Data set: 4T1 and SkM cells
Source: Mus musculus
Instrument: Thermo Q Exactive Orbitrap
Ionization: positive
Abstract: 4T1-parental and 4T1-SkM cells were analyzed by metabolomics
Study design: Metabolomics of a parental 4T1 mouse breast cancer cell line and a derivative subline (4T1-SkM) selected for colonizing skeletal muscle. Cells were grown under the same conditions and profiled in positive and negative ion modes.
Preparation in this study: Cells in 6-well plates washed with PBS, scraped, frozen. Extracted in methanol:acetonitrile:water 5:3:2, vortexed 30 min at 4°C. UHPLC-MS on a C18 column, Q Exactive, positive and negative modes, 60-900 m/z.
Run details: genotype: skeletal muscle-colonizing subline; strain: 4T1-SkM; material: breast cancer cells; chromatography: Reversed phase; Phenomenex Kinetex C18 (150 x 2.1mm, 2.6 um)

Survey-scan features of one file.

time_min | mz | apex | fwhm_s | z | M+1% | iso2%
3.79 | 65.019 | 2.2e5 | 2 | - | - | -
3.79 | 249.915 | 1.5e5 | 1 | - | - | -
3.79 | 317.902 | 1.2e5 | 1 | - | - | -
3.79 | 106.950 | 9.7e4 | 1 | - | - | -
3.79 | 100.112 | 4.2e5 | 2 | - | - | -
3.79 | 240.902 | 3.3e5 | 2 | - | - | -
3.79 | 125.082 | 3.2e5 | 3 | - | - | -
3.79 | 186.222 | 3.0e5 | 2 | - | - | -
3.79 | 88.112 | 2.6e5 | 2 | - | - | -
3.79 | 138.103 | 2.3e5 | 1 | - | - | -
3.79 | 87.092 | 2.2e5 | 2 | - | - | -
3.79 | 125.071 | 1.9e5 | 10 | - | - | -
3.79 | 248.163 | 1.9e5 | 1 | - | - | -
3.79 | 148.112 | 1.8e5 | 2 | - | - | -
3.79 | 192.138 | 1.8e5 | 2 | - | - | -
3.79 | 116.082 | 1.7e5 | 1 | - | - | -
3.80 | 230.140 | 4.2e5 | 3 | - | - | -
3.80 | 204.020 | 3.2e5 | 2 | - | - | -
3.80 | 190.957 | 3.0e5 | 2 | - | - | -
3.80 | 142.981 | 2.8e5 | 3 | - | - | -
3.80 | 317.924 | 2.0e5 | 3 | - | - | -
3.80 | 125.107 | 1.8e5 | 2 | - | - | -
3.80 | 362.326 | 1.5e5 | 4 | - | - | -
3.80 | 137.107 | 1.5e5 | 2 | - | - | -
3.80 | 75.093 | 1.2e5 | 1 | - | - | -
3.81 | 182.012 | 4.5e5 | 3 | - | - | -
3.81 | 127.968 | 4.4e5 | 2 | - | - | -
3.81 | 184.010 | 4.3e5 | 2 | - | - | -
3.81 | 166.097 | 4.2e5 | 2 | - | - | -
3.81 | 82.021 | 4.2e5 | 1 | - | - | -
3.81 | 199.020 | 3.6e5 | 3 | - | - | -
3.81 | 178.134 | 3.6e5 | 2 | - | - | -
3.81 | 326.879 | 3.4e5 | 1 | - | - | -
3.81 | 311.946 | 3.4e5 | 3 | - | - | -
3.81 | 168.994 | 3.4e5 | 2 | - | - | -
3.81 | 327.932 | 3.3e5 | 4 | - | - | -
3.81 | 188.957 | 3.3e5 | 1 | - | - | -
3.81 | 232.004 | 2.9e5 | 2 | - | - | -
3.81 | 202.010 | 2.8e5 | 4 | - | - | -
3.81 | 139.539 | 2.5e5 | 2 | - | - | -
3.81 | 92.005 | 2.5e5 | 3 | - | - | -
3.81 | 124.964 | 2.5e5 | 2 | - | - | -
3.81 | 300.289 | 2.4e5 | 2 | - | - | -
3.81 | 93.503 | 2.4e5 | 1 | - | - | -
3.81 | 108.523 | 2.2e5 | 4 | - | - | -
3.81 | 181.503 | 2.2e5 | 4 | - | - | -
3.81 | 113.515 | 2.1e5 | 3 | - | - | -
3.81 | 194.154 | 2.1e5 | 3 | - | - | -
3.81 | 302.921 | 2.0e5 | 2 | - | - | -
3.81 | 202.996 | 1.9e5 | 3 | - | - | -
3.81 | 192.062 | 1.9e5 | 2 | - | - | -
3.81 | 105.954 | 1.6e5 | 1 | - | - | -
3.81 | 293.999 | 1.6e5 | 2 | - | - | -
3.81 | 118.529 | 1.5e5 | 3 | - | - | -
3.81 | 102.954 | 1.4e5 | 2 | - | - | -
3.81 | 197.005 | 1.1e5 | 2 | - | - | -
3.81 | 331.913 | 4.3e5 | 2 | - | - | -
3.81 | 255.944 | 4.3e5 | 2 | - | - | -
3.81 | 315.940 | 3.7e5 | 1 | - | - | -
3.81 | 84.959 | 3.6e5 | 1 | - | - | -
3.81 | 104.532 | 3.2e5 | 4 | - | - | -
3.81 | 131.024 | 3.2e5 | 6 | - | - | -
3.81 | 131.156 | 3.0e5 | 2 | - | - | -
3.81 | 117.027 | 3.0e5 | 2 | - | - | -
3.81 | 190.489 | 2.9e5 | 2 | - | - | -
3.81 | 129.555 | 2.8e5 | 2 | - | - | -
3.81 | 177.490 | 2.7e5 | 3 | - | - | -
3.81 | 80.049 | 2.2e5 | 4 | - | - | -
3.81 | 87.509 | 2.0e5 | 2 | - | - | -
3.81 | 343.924 | 1.4e5 | 3 | - | - | -
3.82 | 109.042 | 4.6e5 | 2 | - | - | -
3.82 | 187.981 | 4.4e5 | 2 | - | - | -
3.82 | 167.506 | 4.4e5 | 2 | - | - | -
3.82 | 203.022 | 4.2e5 | 3 | - | - | -
3.82 | 83.517 | 4.2e5 | 2 | - | - | -
3.82 | 159.986 | 4.1e5 | 3 | - | - | -
3.82 | 287.888 | 3.9e5 | 2 | - | - | -
3.82 | 191.014 | 3.8e5 | 2 | - | - | -
3.82 | 106.029 | 3.7e5 | 2 | - | - | -
3.82 | 114.518 | 3.5e5 | 2 | - | - | -
3.82 | 176.143 | 3.4e5 | 3 | - | - | -
3.82 | 79.018 | 3.3e5 | 3 | - | - | -
3.82 | 236.957 | 3.2e5 | 4 | - | - | -
3.82 | 213.010 | 3.0e5 | 2 | - | - | -
3.82 | 327.918 | 2.9e5 | 3 | - | - | -
3.82 | 99.969 | 2.8e5 | 3 | - | - | -
3.82 | 95.060 | 2.8e5 | 5 | - | - | -
3.82 | 118.047 | 2.7e5 | 2 | - | - | -
3.82 | 143.060 | 2.6e5 | 3 | - | - | -
3.82 | 92.522 | 2.5e5 | 3 | - | - | -
3.82 | 304.913 | 2.5e5 | 2 | - | - | -
3.82 | 153.508 | 2.5e5 | 3 | - | - | -
3.82 | 125.045 | 2.5e5 | 2 | - | - | -
3.82 | 223.014 | 2.4e5 | 4 | - | - | -
3.82 | 100.014 | 2.4e5 | 2 | - | - | -
3.82 | 221.994 | 2.2e5 | 7 | - | - | -
3.82 | 207.501 | 1.8e5 | 5 | - | - | -
3.82 | 212.032 | 1.7e5 | 4 | - | - | -
3.82 | 302.914 | 4.3e5 | 3 | - | - | -
3.82 | 129.524 | 3.9e5 | 5 | - | - | -
